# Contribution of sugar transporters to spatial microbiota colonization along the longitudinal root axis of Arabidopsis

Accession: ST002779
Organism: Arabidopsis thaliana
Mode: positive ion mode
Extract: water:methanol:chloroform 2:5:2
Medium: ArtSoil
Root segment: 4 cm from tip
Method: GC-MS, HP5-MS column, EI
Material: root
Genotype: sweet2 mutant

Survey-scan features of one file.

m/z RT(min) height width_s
163.0 7.55 1.1e4 1
135.0 7.55 5.5e3 2
98.0 7.55 3.5e3 2
89.0 7.55 2.7e3 2
133.0 7.55 9.6e3 2
211.0 7.55 7.3e3 1
256.0 7.55 7.2e3 1
194.9 7.55 4.3e3 1
119.0 7.55 2.1e3 2
166.0 7.58 2.6e3 2
168.0 7.58 2.1e3 2
151.0 7.59 3.0e3 2
267.0 7.63 3.9e3 2
241.0 7.63 2.7e3 1
185.0 7.63 2.1e3 2
187.0 7.63 2.1e3 1
176.1 7.66 1.9e4 2
218.1 7.66 7.8e3 2
355.0 7.66 4.3e3 2
266.9 7.66 4.2e3 2
189.0 7.66 2.6e3 2
103.0 7.67 1.6e4 2
86.0 7.67 1.2e4 2
146.1 7.67 1.2e4 2
72.1 7.67 1.1e4 2
119.1 7.67 1.0e4 2
104.0 7.67 8.7e3 2
100.0 7.67 6.9e3 2
117.0 7.67 5.8e3 2
99.0 7.67 5.6e3 2
101.0 7.67 5.5e3 2
171.0 7.67 5.4e3 2
116.0 7.67 4.7e3 2
162.1 7.67 4.2e3 2
105.0 7.67 3.8e3 2
80.4 7.67 3.8e3 2
61.0 7.67 3.2e3 2
115.0 7.67 3.1e3 2
71.0 7.67 3.0e3 2
172.0 7.67 2.0e3 2
191.1 7.67 1.2e4 2
135.0 7.67 4.9e3 3
88.1 7.67 3.4e3 2
87.0 7.67 2.2e3 2
268.0 7.68 2.2e3 2
253.0 7.68 1.7e4 2
225.0 7.68 7.3e3 1
227.0 7.68 4.8e3 1
237.0 7.68 4.8e3 2
216.1 7.71 3.4e3 2
188.0 7.71 3.3e3 2
117.0 7.78 4.5e3 2
126.0 7.78 1.0e4 2
139.0 7.78 6.9e3 2
201.0 7.78 3.6e3 1
140.0 7.78 2.1e3 2
70.0 7.80 3.0e3 3
112.1 7.80 7.1e3 2
181.0 7.80 5.7e3 2
169.0 7.81 3.9e3 1
131.1 7.85 9.7e3 2
89.0 7.85 2.1e3 2
146.1 7.86 2.0e3 4
80.0 7.91 2.1e3 43
285.1 7.92 9.9e3 1
72.1 7.92 9.3e3 2
118.0 7.92 5.3e3 2
91.0 7.92 5.0e3 2
116.0 7.92 4.1e3 2
108.0 7.92 3.7e3 1
63.0 7.92 3.2e3 2
88.0 7.92 2.8e3 2
70.0 7.92 2.3e3 2
86.0 7.92 2.2e3 2
194.9 7.92 2.0e3 1
143.0 7.92 3.8e3 2
227.0 7.92 2.0e3 2
215.1 7.92 7.2e3 1
132.0 7.92 4.8e3 2
83.0 7.92 3.0e3 2
207.0 7.96 1.1e4 2
117.0 7.96 9.5e3 2
249.0 7.96 6.1e3 1
265.0 7.96 1.0e4 1
191.0 7.96 3.8e3 2
208.0 7.96 3.2e3 2
250.9 7.96 2.3e3 1
156.0 7.97 1.3e4 2
86.0 7.98 2.6e3 2
129.0 7.98 4.0e3 2
142.1 7.98 3.3e3 2
70.0 7.98 2.7e3 3
114.1 7.98 2.7e3 2
102.0 7.98 2.1e3 2
100.0 7.99 1.7e4 2
133.0 7.99 7.3e3 3
246.1 7.99 7.0e3 2
128.0 7.99 6.4e3 2
103.0 7.99 5.1e3 2
101.0 7.99 3.5e3 2
174.0 7.99 2.1e3 1
193.0 8.02 4.8e3 2
169.0 8.02 1.3e4 2
170.0 8.02 4.3e3 2
169.0 8.07 1.2e4 1
227.1 8.08 4.8e3 2
217.0 8.08 3.2e3 1
211.0 8.10 4.7e3 1
255.0 8.10 2.0e3 1
180.0 8.14 4.6e3 1
379.1 8.14 3.5e3 1
128.0 8.16 3.7e3 2
251.0 8.16 2.7e3 1
285.0 8.16 2.0e3 2
207.0 8.16 1.6e4 2
265.0 8.16 1.2e4 1
249.0 8.16 7.9e3 2
192.9 8.16 2.6e3 1
205.0 8.16 2.1e3 2
117.0 8.17 4.5e3 2
133.0 8.17 5.9e3 2
87.0 8.17 7.1e3 2
132.0 8.17 5.5e3 2
70.0 8.17 2.4e3 2
146.1 8.18 1.3e4 1
74.1 8.18 1.0e4 3
66.0 8.18 1.0e4 2
100.0 8.18 8.3e3 2
204.1 8.18 4.5e3 2
157.0 8.18 3.1e3 2
64.0 8.18 2.9e3 2
114.0 8.18 2.8e3 2
71.0 8.18 2.7e3 2
115.0 8.18 2.6e3 2
101.0 8.18 2.1e3 2
186.0 8.18 6.1e3 2
155.0 8.18 2.6e3 2
116.0 8.18 2.0e3 2
174.1 8.18 3.9e3 2
209.0 8.20 2.2e3 2
95.9 8.20 2.0e3 2
221.0 8.22 7.2e3 2
248.0 8.25 3.3e3 2
106.1 8.27 1.3e4 1
116.1 8.27 1.8e4 1
103.0 8.27 1.0e4 2
101.0 8.27 7.0e3 2
66.0 8.27 6.2e3 2
191.0 8.27 3.7e3 2
88.1 8.27 3.1e3 2
145.0 8.27 2.5e3 2
115.0 8.27 2.4e3 2
61.0 8.27 2.1e3 3
100.0 8.27 4.7e3 3
89.0 8.27 3.2e3 2
95.0 8.28 2.4e3 2
205.0 8.28 2.3e3 1
194.0 8.32 5.5e3 2
228.0 8.32 2.8e3 1
110.0 8.32 1.3e4 2
336.0 8.32 8.0e3 1
242.0 8.32 2.4e3 2
241.0 8.33 3.6e3 1
117.0 8.36 3.9e3 2
217.0 8.37 4.1e3 2
175.1 8.42 6.1e3 2
113.0 8.43 2.2e3 2
116.0 8.44 1.7e4 2
133.0 8.44 4.7e3 3
100.0 8.44 4.5e3 2
103.0 8.44 3.9e3 2
144.0 8.44 3.5e3 2
115.0 8.44 2.6e3 2
219.1 8.44 2.5e3 1
132.1 8.44 1.9e4 2
146.1 8.44 3.4e3 2
158.0 8.44 2.2e3 2
159.0 8.45 2.5e3 2
61.0 8.45 2.1e3 3
129.0 8.45 6.7e3 2
67.0 8.45 2.1e3 2
157.1 8.46 3.8e3 2
145.0 8.46 3.8e3 2
228.1 8.48 1.1e4 1
207.0 8.48 6.5e3 2
314.0 8.48 5.7e3 1
229.0 8.48 5.3e3 1
406.1 8.48 4.3e3 1
352.1 8.48 2.4e3 1
70.0 8.48 2.9e3 2
98.1 8.48 2.6e3 2
125.0 8.48 2.3e3 1
211.0 8.49 2.2e3 2
171.1 8.50 3.6e3 2
84.1 8.51 1.5e4 2
100.0 8.57 1.8e4 2
86.0 8.57 1.3e4 1
133.1 8.57 6.9e3 2
117.0 8.57 3.1e3 2
114.0 8.57 2.3e3 2
